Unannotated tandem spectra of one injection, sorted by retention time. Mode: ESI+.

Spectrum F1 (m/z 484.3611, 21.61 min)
104.0409; 100
105.0820; 31
184.0265; 2
185.0581; 3
227.1786; 2
228.1131; 1
261.2566; 2
284.1640; 1
306.1529; 2
354.4072; 2
381.3762; 3
406.4727; 2
407.3984; 1
408.2494; 1
410.4807; 1
411.9062; 3
422.2987; 2
423.3051; 2
424.1914; 3
425.2419; 3
426.2107; 3
436.1077; 1
439.1745; 2
440.2743; 1
441.3135; 1
443.1813; 1
456.9495; 3
466.2436; 21
467.3190; 50
468.1871; 1
475.8590; 2

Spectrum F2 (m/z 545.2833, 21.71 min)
99.8662; 5
104.1058; 23
128.1057; 5
133.0825; 6
135.0693; 5
146.9803; 9
147.8943; 6
158.1416; 5
167.0549; 6
173.0461; 5
175.8978; 4
187.1298; 36
217.0957; 9
235.1067; 30
281.0667; 33
283.2599; 46
284.2649; 8
335.9719; 5
353.1830; 13
372.9749; 5
375.4271; 5
426.2493; 6
485.2586; 18
486.2585; 33
487.2312; 100

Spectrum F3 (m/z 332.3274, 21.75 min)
91.0808; 12
108.0537; 3
119.1087; 4
122.0802; 6
145.0111; 4
149.9897; 3
190.0000; 3
207.0892; 4
211.1575; 8
212.1281; 23
212.9392; 9
214.1303; 21
216.2197; 5
234.2892; 5
240.2655; 78
243.9622; 3
249.0213; 5
256.0752; 4
259.9677; 3
262.1334; 4
272.2751; 8
274.1340; 5
284.8810; 7
285.6865; 7
287.1805; 14
288.1021; 5
289.1769; 11
290.2242; 100
291.2391; 3
296.2294; 6
299.7472; 4
314.2086; 61
315.1845; 29

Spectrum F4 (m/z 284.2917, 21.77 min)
55.0488; 3
97.1089; 2
137.0783; 1
162.0072; 3
165.1198; 2
166.1810; 5
170.1316; 2
195.1240; 1
196.8513; 1
199.9174; 3
210.1114; 7
211.2712; 4
220.2800; 5
222.1314; 2
224.1836; 5
225.1247; 4
226.1427; 3
228.1799; 9
236.1334; 2
241.2728; 2
242.2535; 14
248.1974; 14
249.1692; 8
254.2420; 34
255.9462; 2
256.9643; 6
266.1954; 100
267.2294; 31

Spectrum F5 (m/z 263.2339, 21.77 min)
91.0533; 2
93.0688; 4
95.0845; 26
97.1002; 3
99.0793; 2
105.0685; 3
107.0844; 6
109.0999; 25
111.0792; 2
113.0948; 2
119.0842; 4
121.0997; 10
123.0793; 2
123.1154; 16
127.1104; 2
133.0996; 7
135.1152; 8
137.0944; 2
137.1308; 9
147.1149; 7
149.1305; 8
151.1094; 2
151.1460; 5
161.1304; 8
163.1461; 6
165.1617; 5
175.1459; 7
177.1614; 2
179.1767; 2
183.0780; 2
189.1615; 4
203.1766; 2
220.9727; 3
222.9731; 2
245.2233; 29
263.2335; 100

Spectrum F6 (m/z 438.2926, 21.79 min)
155.0087; 4
266.2811; 100
284.2915; 43
364.2573; 13
420.2828; 20
438.2926; 19

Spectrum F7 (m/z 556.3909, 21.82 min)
104.1058; 100
124.9984; 1
184.0709; 22
229.1403; 3
283.2594; 3
556.3901; 54

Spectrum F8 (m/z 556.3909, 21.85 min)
184.0807; 11
229.1194; 36
283.1857; 65
326.0901; 4
356.4335; 4
362.2566; 4
371.2463; 20
381.1223; 4
383.3681; 8
409.4037; 4
415.3405; 14
422.2417; 7
436.4360; 5
438.6660; 5
452.1273; 5
469.3710; 9
470.2340; 4
471.1944; 9
475.3990; 5
494.1885; 4
495.4101; 4
496.3262; 20
497.3865; 30
498.4188; 17
501.3602; 4
502.4645; 4
511.5044; 4
513.3165; 18
514.2537; 6
520.3549; 6
521.3713; 7
524.5645; 7
538.3306; 44
539.4444; 100
547.3895; 10
548.5839; 8

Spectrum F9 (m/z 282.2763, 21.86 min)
67.0489; 2
81.0211; 1
96.1180; 1
120.0748; 2
120.9964; 1
123.0563; 1
134.1803; 1
135.1008; 3
143.1621; 1
144.0970; 1
149.1768; 3
151.1633; 2
156.1620; 2
162.1764; 2
170.1269; 2
177.1684; 1
180.1324; 3
184.1919; 2
185.8940; 4
190.1649; 2
208.1204; 1
211.2124; 6
212.2195; 6
221.1671; 1
222.1142; 3
225.2823; 1
236.2734; 3
240.1748; 3
246.1388; 2
247.1870; 42
253.2032; 3
264.2557; 42
265.2477; 100

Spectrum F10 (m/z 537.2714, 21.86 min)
91.0532; 5
105.0323; 15
115.0529; 6
117.0685; 10
129.0684; 1
149.0430; 3
167.0835; 6
181.0986; 1
184.0709; 3
191.0831; 3
193.0987; 100
205.0987; 3
217.0983; 7
219.1140; 5
281.0472; 3
282.0485; 4
295.1446; 14
297.1599; 2
299.0582; 3
300.0586; 3
416.0319; 3

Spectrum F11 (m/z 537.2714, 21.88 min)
167.0868; 8
183.9997; 2
191.0524; 1
193.0657; 20
207.1463; 1
216.9551; 4
219.0315; 2
223.0985; 5
243.1203; 2
281.0501; 6
282.0653; 4
295.0750; 49
296.1692; 3
297.0920; 13
299.0601; 2
309.1946; 5
311.1597; 6
313.1026; 16
321.1678; 12
364.2208; 1
365.2614; 2
399.1747; 100
415.1393; 3
417.2508; 15
435.2921; 2
452.2249; 1
459.3075; 1
476.3995; 1
477.2317; 3
479.2603; 3
501.3624; 2
504.1337; 16
519.2800; 25
520.1393; 47
521.0899; 2
528.6033; 3

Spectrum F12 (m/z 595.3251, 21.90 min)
184.0732; 20
323.1961; 9
335.2393; 12
355.1510; 13
401.3914; 16
417.2528; 13
449.2463; 12
450.2703; 8
457.4013; 10
463.2493; 13
464.4300; 9
491.3143; 27
493.2635; 20
496.3188; 9
497.5451; 16
501.2826; 10
502.2777; 9
503.2722; 12
509.6102; 26
511.0114; 8
532.3689; 9
533.4122; 10
535.2942; 40
536.2327; 10
537.3349; 23
548.1495; 8
559.3529; 13
560.2731; 8
567.4644; 9
569.4785; 10
576.3393; 14
577.4620; 100
578.4572; 47
583.4701; 9
586.1799; 98
586.8940; 14

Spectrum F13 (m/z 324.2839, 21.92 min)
109.0692; 12
125.9941; 3
143.1430; 4
147.1295; 4
161.1247; 2
195.2267; 2
207.1114; 4
208.9189; 13
210.0426; 3
212.1556; 2
220.1164; 5
224.0589; 8
225.1190; 7
228.2507; 2
236.1312; 5
244.2798; 4
263.0186; 7
264.0238; 37
265.0984; 36
268.1647; 26
274.3305; 4
278.3439; 5
280.1052; 4
282.3343; 9
283.1475; 7
288.2467; 13
289.1583; 6
292.2740; 4
292.9958; 9
296.2003; 5
306.2975; 100
307.1026; 12

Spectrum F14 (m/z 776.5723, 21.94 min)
184.0629; 5
195.0033; 5
309.2506; 3
338.2547; 4
385.6520; 3
431.3103; 2
456.9244; 2
461.8649; 3
465.2547; 7
476.4386; 3
485.2981; 16
507.3317; 3
520.0924; 3
527.1891; 3
536.5235; 2
542.2784; 3
582.1428; 4
589.3475; 4
591.4791; 100
592.1877; 11
593.7003; 3
613.3871; 6
631.2777; 2
634.1260; 3
644.5367; 6
678.5709; 4
691.5830; 20
713.2222; 3
715.2839; 9
716.2372; 7
719.2780; 3
733.5294; 14
740.1213; 5
740.7478; 5
758.5367; 36
759.4495; 11

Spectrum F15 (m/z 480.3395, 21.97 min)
104.0742; 9
125.0645; 2
181.0193; 8
184.1444; 4
240.0187; 18
240.7745; 1
273.0200; 3
274.0332; 1
276.1592; 1
287.2071; 1
339.2911; 6
370.2104; 1
417.4594; 1
419.7736; 1
421.3566; 3
422.2969; 1
424.2731; 1
429.4625; 1
434.3677; 1
436.2364; 1
438.1812; 1
448.2785; 1
461.5191; 2
462.3528; 11
463.3638; 2
471.2245; 1
471.8950; 1
480.3328; 100

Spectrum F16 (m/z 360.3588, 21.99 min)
91.0533; 2
119.0843; 59
136.1106; 6
240.2657; 19
242.2813; 3
268.2967; 2
360.3586; 100

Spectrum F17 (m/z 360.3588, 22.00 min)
91.1056; 3
119.0062; 62
136.0827; 5
240.2029; 100
242.2906; 22
268.2853; 5
300.1110; 1
304.1910; 1
317.9981; 1
342.2505; 3

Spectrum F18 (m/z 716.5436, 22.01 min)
97.1001; 6
99.1155; 2
111.1158; 4
113.1310; 2
117.0896; 12
125.1299; 1
127.1467; 1
131.0687; 5
133.0843; 100
135.0994; 1
161.1152; 1
175.0941; 2
177.1098; 27
184.0708; 11
191.1407; 1
221.1350; 3
285.2749; 2
329.3000; 1

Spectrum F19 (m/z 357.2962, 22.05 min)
115.0377; 12
227.9226; 2
267.9647; 4
268.9935; 2
285.0057; 3
286.0071; 2
287.0036; 14
288.0056; 1
296.2913; 100
316.8544; 14
326.8499; 4

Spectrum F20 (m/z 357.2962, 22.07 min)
113.0713; 4
115.0270; 11
133.1666; 2
225.0510; 2
227.1441; 6
237.2131; 1
245.1194; 24
251.1610; 1
257.1014; 1
261.2873; 1
265.2593; 1
268.9766; 8
296.3370; 100
297.2436; 4
298.9048; 3
301.0907; 2
311.2947; 3
312.9550; 1
321.2162; 1
322.2101; 1
337.9234; 1
339.2316; 28
340.2503; 2
341.1965; 2
349.2206; 1

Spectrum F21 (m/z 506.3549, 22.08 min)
104.1059; 32
124.9984; 3
166.0610; 1
181.0237; 9
184.0710; 11
240.0964; 12
365.3008; 1
447.2697; 1
506.3541; 100

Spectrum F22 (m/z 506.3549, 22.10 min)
104.0661; 4
124.9601; 2
180.9257; 5
184.0665; 3
199.0610; 2
240.0662; 13
241.0647; 1
365.2563; 25
433.1541; 1
443.4016; 1
445.3184; 1
446.3912; 2
447.3194; 4
448.3140; 1
460.3177; 1
462.2986; 1
463.3918; 1
471.3410; 1
488.3195; 11
489.3700; 6
490.3622; 1
498.2206; 2
506.3523; 100

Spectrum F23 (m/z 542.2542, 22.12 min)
95.0481; 18
95.0844; 7
97.1001; 100
98.9126; 1
107.0478; 6
108.8782; 2
109.1001; 6
111.1156; 83
121.0627; 2
123.1159; 3
125.1310; 39
133.0839; 4
135.0788; 2
137.1303; 3
139.1466; 12
151.1457; 2
153.1618; 8
177.0062; 4
185.1149; 25
207.2074; 4
209.2238; 19
215.1249; 18
283.2596; 51
297.2763; 3
337.6566; 2
421.2040; 3
429.0663; 2
482.2505; 7

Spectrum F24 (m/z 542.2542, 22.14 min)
125.0176; 3
139.1440; 3
153.1514; 2
185.1120; 1
209.1322; 53
255.1760; 2
269.1040; 3
283.1436; 10
297.1134; 7
303.3075; 2
311.1383; 7
325.2242; 2
367.1704; 100
413.0866; 1
461.3132; 2
482.3138; 6
484.2328; 1
507.3641; 1
523.3664; 1
525.1320; 68
525.8453; 4

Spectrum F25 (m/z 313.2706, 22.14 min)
91.0532; 22
95.0845; 20
97.0999; 11
101.0585; 9
105.0323; 32
109.1001; 21
110.9906; 4
111.0428; 40
111.1153; 6
112.0696; 5
116.0222; 4
123.1156; 11
129.0529; 27
151.1425; 5
152.1270; 4
159.0777; 5
183.0992; 25
185.0950; 7
193.0983; 27
209.0935; 9
230.1409; 6
255.8857; 36
257.2440; 13
267.1736; 5
268.2603; 7
271.1611; 9
277.2879; 5
295.2029; 13
313.2714; 100

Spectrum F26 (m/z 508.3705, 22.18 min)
104.0612; 100
104.9887; 3
124.9520; 4
184.0854; 10
241.2276; 4
242.2054; 3
295.8583; 6
303.0738; 4
307.0682; 3
320.3021; 2
334.2751; 4
354.3825; 3
367.3106; 50
396.3999; 2
420.1008; 4
421.2184; 67
423.3175; 3
431.1745; 5
434.2017; 2
445.2769; 4
447.1611; 3
448.3421; 8
449.3260; 9
450.2709; 7
453.0070; 3
462.4141; 4
463.5380; 4
466.3114; 4
472.3372; 4
473.3448; 4
477.6562; 6
480.4222; 6
489.2705; 3
490.3951; 38
491.3583; 18
498.8757; 3

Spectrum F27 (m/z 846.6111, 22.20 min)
463.9381; 4
475.4371; 4
476.1667; 3
482.1722; 9
497.2320; 4
517.3093; 5
562.3406; 14
564.3872; 8
565.3442; 7
605.8682; 3
612.2850; 5
659.6007; 7
660.8430; 4
661.6408; 100
669.4363; 3
684.3481; 23
699.7958; 4
718.5249; 5
744.5708; 3
748.7734; 5
758.6782; 6
759.5485; 10
761.1219; 7
762.3228; 3
764.6562; 4
773.8038; 5
783.4875; 5
785.3612; 10
787.5930; 18
790.4741; 9
802.0288; 4
810.0735; 5
810.6896; 3
815.4879; 4
828.6995; 11
829.6498; 24

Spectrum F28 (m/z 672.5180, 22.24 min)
97.1001; 5
99.1157; 2
111.1158; 4
113.1313; 1
117.0896; 12
125.1309; 2
127.1469; 1
131.0688; 5
133.0844; 100
135.0995; 2
161.1154; 1
175.0937; 2
177.1098; 26
197.2238; 1
221.1351; 3
241.2491; 2
285.2748; 3
329.3005; 1
489.3474; 2

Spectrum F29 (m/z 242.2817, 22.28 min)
72.0617; 6
80.9388; 14
110.0078; 5
130.0336; 7
163.1280; 2
165.1232; 6
166.0999; 6
169.0958; 7
181.1708; 4
182.0215; 8
183.1876; 4
196.0570; 6
197.1127; 6
200.1505; 15
207.0991; 9
210.8079; 4
214.1774; 11
224.1599; 100
225.1217; 12

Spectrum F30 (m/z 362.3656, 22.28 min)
119.0843; 22
120.0876; 23
121.0908; 4
240.2653; 2
241.2691; 7
242.2720; 4
243.2847; 1
244.2884; 1
362.3650; 100

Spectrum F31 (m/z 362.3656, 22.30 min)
92.0326; 2
100.0468; 2
119.0878; 44
120.0504; 42
121.1086; 17
240.2907; 23
241.2090; 92
242.2217; 100
243.2478; 28
245.1531; 2
276.2647; 2
278.0791; 2
299.3370; 2
302.0320; 2
319.2500; 2
321.0585; 2
326.0983; 4
330.3547; 2
344.2239; 14
345.2103; 7

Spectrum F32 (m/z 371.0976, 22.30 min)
101.0585; 1
111.0428; 2
116.9667; 27
118.9823; 3
129.0529; 2
133.0847; 1
149.0432; 2
159.0129; 2
184.8536; 1
192.8948; 3
195.0336; 100
266.9959; 6
268.9464; 7
285.0062; 25
299.0588; 2
310.9928; 5
329.0026; 3
353.0389; 2
355.0658; 10

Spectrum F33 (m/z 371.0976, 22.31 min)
129.0050; 3
147.0521; 2
194.9792; 2
241.0873; 2
259.1382; 10
294.9420; 1
311.1072; 1
328.9486; 10
353.1834; 7
355.0320; 100

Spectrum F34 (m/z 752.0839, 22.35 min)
104.1056; 4
106.8816; 2
111.0427; 3
115.0741; 49
120.9650; 3
125.0588; 4
133.0845; 4
143.0685; 100
145.9944; 3
146.8339; 2
171.0632; 20
184.0714; 11
192.9198; 2
206.0826; 2
294.7558; 2
332.2727; 2
385.8932; 2
453.6873; 2
490.1854; 3
513.6121; 2
513.7159; 2
532.0406; 2
591.6812; 2
596.2264; 2
619.5922; 2
647.0388; 6
653.4839; 6
663.3858; 8
734.4827; 2

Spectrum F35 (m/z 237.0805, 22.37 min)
116.9668; 54
134.9771; 8
152.9874; 2
195.0338; 100
237.0801; 15

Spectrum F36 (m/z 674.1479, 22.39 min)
90.0619; 1
100.0746; 15
100.1110; 6
117.0896; 1
128.0691; 100
133.0843; 13
134.0877; 3
177.1099; 4
178.1138; 1
182.1516; 9
184.0708; 1
210.1462; 89
547.0486; 17
575.0447; 2
595.4017; 1
674.1483; 3

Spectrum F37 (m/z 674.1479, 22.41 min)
182.2192; 1
210.1135; 54
265.1330; 1
285.3210; 1
329.3169; 2
330.2824; 2
459.3525; 2
460.2943; 4
568.5525; 1
589.3647; 1
595.4955; 3
613.5187; 1
614.4820; 2
655.6166; 4
656.5314; 100
657.5562; 22

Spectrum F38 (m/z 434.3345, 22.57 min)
125.0212; 2
141.0485; 1
184.0824; 7
208.9471; 1
210.9254; 4
229.0323; 1
241.1180; 1
244.8868; 1
264.0506; 1
264.9368; 1
280.1703; 2
288.3044; 1
303.2632; 1
319.0003; 2
320.0560; 1
320.9761; 12
321.9294; 12
322.8873; 26
323.9568; 6
324.9146; 6
332.4095; 1
336.1964; 3
337.2121; 1
349.0528; 3
352.2818; 1
356.3499; 1
374.3786; 1
375.1663; 1
377.1166; 3
378.1835; 10
381.0591; 1
389.2083; 1
397.2146; 1
416.4458; 4
417.4395; 2
434.3388; 100

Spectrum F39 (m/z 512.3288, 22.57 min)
90.0735; 1
98.9828; 7
104.1059; 6
105.1084; 2
106.0486; 100
111.0968; 1
118.9220; 1
133.0841; 4
155.0086; 9
182.8107; 1
185.1145; 10
283.2596; 15
330.0289; 1
451.2128; 4
496.5190; 1

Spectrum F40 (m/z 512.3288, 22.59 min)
106.0651; 5
185.1802; 2
237.0691; 1
283.2539; 4
327.1992; 6
340.3428; 2
377.3614; 1
407.2296; 31
425.3890; 18
434.2806; 1
449.4335; 1
451.2604; 2
452.1260; 2
454.2244; 3
455.0339; 1
456.1907; 4
477.3636; 2
493.1510; 2
494.3006; 100
495.3704; 31
503.7538; 7

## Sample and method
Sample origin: Homo sapiens
Mass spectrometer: LTQ Orbitrap Velos
Extract: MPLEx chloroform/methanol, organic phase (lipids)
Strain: Calu-3
Time: 24 h
Treatment: pandemic H1N1 influenza virus (Cal04)
Method: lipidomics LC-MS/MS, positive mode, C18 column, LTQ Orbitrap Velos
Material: cultured lung cells, lipid extract
Study: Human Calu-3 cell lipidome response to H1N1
